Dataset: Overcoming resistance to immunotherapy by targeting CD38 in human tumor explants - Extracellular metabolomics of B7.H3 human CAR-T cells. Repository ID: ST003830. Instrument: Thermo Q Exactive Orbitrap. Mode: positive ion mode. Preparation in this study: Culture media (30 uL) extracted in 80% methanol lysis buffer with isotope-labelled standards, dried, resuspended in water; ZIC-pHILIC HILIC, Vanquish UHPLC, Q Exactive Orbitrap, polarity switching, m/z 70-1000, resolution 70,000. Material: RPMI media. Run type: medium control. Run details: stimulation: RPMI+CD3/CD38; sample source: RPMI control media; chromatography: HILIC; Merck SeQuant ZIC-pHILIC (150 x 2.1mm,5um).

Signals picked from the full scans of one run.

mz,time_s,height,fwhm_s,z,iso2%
137.082,9,1.8e6,5,-,-
151.098,9,1.2e6,5,-,-
136.087,9,8.3e5,5,-,-
179.093,9,8.2e5,5,-,-
126.103,9,7.5e5,5,-,-
155.093,9,6.4e5,5,-,-
111.092,9,6.4e5,5,-,-
123.067,9,6.0e5,5,-,-
169.109,9,4.8e5,5,-,-
141.077,9,4.7e5,5,-,-
142.061,9,4.2e5,5,-,-
195.088,9,4.0e5,5,-,-
208.120,9,3.9e5,5,-,-
183.088,9,3.7e5,5,-,-
220.120,9,3.7e5,5,-,-
206.104,9,3.6e5,5,-,-
85.076,19,1.6e6,5,-,-
103.087,19,6.3e5,10,-,-
140.082,23,2.6e6,5,1,-
101.071,23,2.3e6,5,-,-
73.076,23,2.0e6,5,-,-
137.082,23,1.7e6,5,-,-
126.066,23,1.4e6,12,-,-
154.098,23,1.2e6,5,-,-
145.097,23,1.2e6,5,-,-
170.093,23,1.1e6,5,-,-
97.076,23,1.1e6,5,-,-
117.066,23,1.0e6,5,-,-
155.093,23,9.9e5,5,-,-
152.082,23,9.9e5,10,-,-
179.093,23,9.6e5,5,-,-
102.066,23,9.6e5,4,-,-
151.098,23,9.6e5,6,-,-
136.087,23,8.8e5,5,-,-
141.077,23,8.7e5,5,-,-
167.093,23,7.7e5,5,-,-
169.109,23,7.0e5,5,-,-
115.087,23,6.9e5,5,-,-
165.077,23,6.9e5,5,-,-
123.067,23,6.7e5,5,-,-
193.109,23,6.6e5,5,-,-
197.104,23,6.3e5,5,-,-
181.109,23,6.2e5,5,-,-
153.077,23,6.0e5,5,-,-
116.082,23,6.0e5,5,-,-
182.093,23,5.9e5,10,-,-
142.061,23,5.9e5,5,-,-
168.077,23,5.9e5,7,-,-
194.104,23,5.6e5,5,-,-
144.077,23,5.3e5,5,-,-
183.088,23,5.2e5,5,-,-
131.082,23,5.1e5,5,-,-
184.108,23,4.9e5,6,-,-
209.104,23,4.8e5,5,-,-
87.055,23,4.6e5,6,-,-
141.066,23,4.5e5,8,-,-
142.098,23,4.4e5,6,-,-
89.071,23,4.3e5,5,-,-
195.088,23,4.3e5,5,-,-
206.104,23,4.3e5,5,-,-
220.120,23,4.2e5,5,-,-
191.093,23,4.2e5,5,-,-
144.113,23,4.0e5,5,-,-
84.056,23,3.8e5,5,-,-
171.088,23,3.8e5,7,-,-
208.120,23,3.7e5,5,-,-
100.051,23,3.7e5,5,-,-
186.088,23,3.6e5,5,-,-
180.088,23,3.5e5,5,-,-
85.076,31,2.6e6,5,-,-
103.087,31,1.2e6,4,-,-
155.093,31,5.5e5,10,-,-
126.103,31,4.7e5,19,-,-
98.071,32,2.8e6,6,-,-
73.076,32,2.3e6,7,-,-
101.071,32,1.5e6,6,-,-
102.066,32,5.2e5,7,-,-
116.082,32,3.6e5,7,-,-
85.076,44,1.2e6,5,-,-
103.087,44,5.6e5,7,-,-
193.109,44,4.8e5,10,-,-
98.071,45,3.6e6,7,1,-
140.082,45,1.9e6,8,-,-
137.082,45,1.1e6,8,-,-
170.093,45,8.2e5,7,-,-
155.093,45,7.0e5,7,-,-
167.093,45,6.7e5,8,-,-
141.077,45,6.2e5,7,-,-
169.109,45,5.4e5,7,-,-
197.104,45,4.9e5,8,-,-
127.087,45,4.8e5,11,-,-
139.098,45,4.5e5,8,-,-
123.067,45,4.4e5,10,-,-
142.061,45,4.2e5,8,-,-
144.077,45,4.2e5,7,-,-
194.104,45,4.0e5,8,-,-
183.088,45,4.0e5,7,-,-
144.113,45,3.6e5,7,-,-
73.076,47,2.5e6,7,-,-
101.071,47,2.0e6,7,-,-
97.076,47,1.1e6,7,-,-
102.066,47,1.0e6,6,-,-
145.097,47,9.7e5,6,-,-
117.066,47,7.5e5,7,-,-
116.082,47,5.6e5,7,-,-
115.087,47,5.5e5,8,-,-
131.082,47,4.5e5,7,-,-
89.071,47,4.4e5,6,-,-
87.055,47,3.7e5,7,-,-
101.071,55,3.3e6,5,-,-
73.076,55,3.2e6,5,-,-
85.076,55,1.7e6,7,-,-
110.071,55,1.7e6,8,1,-
97.076,55,1.7e6,5,-,-
102.066,55,1.5e6,5,-,-
145.097,55,1.3e6,5,-,-
117.066,55,1.2e6,5,-,-
113.071,55,1.1e6,8,-,-
103.087,55,9.4e5,7,-,-
155.093,55,9.2e5,8,-,-
115.087,55,8.4e5,5,-,-
141.077,55,7.4e5,5,-,-
116.082,55,7.1e5,5,-,-
131.082,55,6.9e5,5,-,-
169.109,55,6.1e5,5,-,-
87.055,55,6.0e5,5,-,-
89.071,55,5.3e5,5,-,-
144.077,55,5.1e5,5,-,-
126.103,55,5.1e5,8,-,-
100.051,55,4.4e5,8,-,-
144.113,55,4.4e5,5,-,-
84.056,55,4.2e5,8,-,-
75.055,55,4.1e5,6,-,-
183.088,55,4.0e5,8,-,-
211.181,69,5.2e5,67,-,-
73.076,73,2.0e6,11,-,-
154.098,73,1.2e6,13,-,-
170.093,73,9.8e5,12,-,-
167.093,73,8.7e5,13,-,-
141.077,73,7.0e5,12,-,-
168.113,73,5.1e5,16,-,-
220.120,73,5.0e5,11,-,-
191.093,73,4.9e5,12,-,-
175.098,73,4.6e5,23,-,-
164.093,73,4.4e5,24,-,-
178.109,73,4.0e5,11,-,-
177.114,73,3.6e5,13,-,-
98.071,75,2.9e6,12,1,-
101.071,75,1.7e6,7,-,-
145.097,75,8.9e5,10,-,-
102.066,75,8.4e5,8,-,-
117.066,75,7.3e5,12,-,-
116.082,75,4.6e5,10,-,-
131.082,75,4.4e5,11,-,-
111.092,76,3.5e5,13,-,-
137.082,79,2.1e6,11,-,-
122.071,79,1.4e6,23,1,-
151.098,79,1.1e6,13,-,-
179.093,79,1.0e6,12,-,-
136.087,79,9.9e5,17,-,-
155.093,79,9.8e5,11,-,-
138.066,79,9.3e5,27,-,-
149.082,79,8.6e5,12,-,-
123.067,79,8.5e5,11,-,-
193.109,79,7.8e5,12,-,-
163.098,79,7.8e5,17,-,-
165.077,79,7.2e5,12,-,-
169.109,79,6.9e5,12,-,-
181.109,79,6.8e5,13,-,-
194.104,79,6.3e5,11,-,-
142.061,79,6.0e5,12,-,-
197.104,79,5.9e5,12,-,-
153.077,79,5.8e5,23,-,-
183.088,79,5.1e5,11,-,-
164.082,79,5.0e5,23,-,-
208.120,79,4.7e5,11,-,-
124.051,79,4.7e5,5,-,-
209.104,79,4.6e5,12,-,-
195.088,79,4.4e5,12,-,-
206.104,79,4.4e5,16,-,-
138.103,79,4.2e5,23,-,-
150.103,79,3.8e5,13,-,-
211.119,79,3.6e5,11,-,-
205.109,79,3.5e5,16,-,-
85.076,80,2.9e6,5,-,-
103.087,80,1.4e6,5,-,-
126.103,80,6.1e5,12,-,-
119.082,80,6.1e5,7,-,-
144.982,81,4.5e5,94,-,-
104.071,86,2.6e6,46,-,-
85.076,95,3.3e6,5,-,-
103.087,95,1.4e6,9,-,-
638.337,97,1.7e6,8,1,-
637.306,97,1.0e6,10,1,-
554.176,97,9.4e5,10,1,30
702.214,97,9.2e5,12,-,-
934.642,97,8.6e5,9,1,19
776.233,97,7.6e5,10,1,56
703.215,97,7.4e5,9,1,25
630.193,97,5.8e5,9,1,-
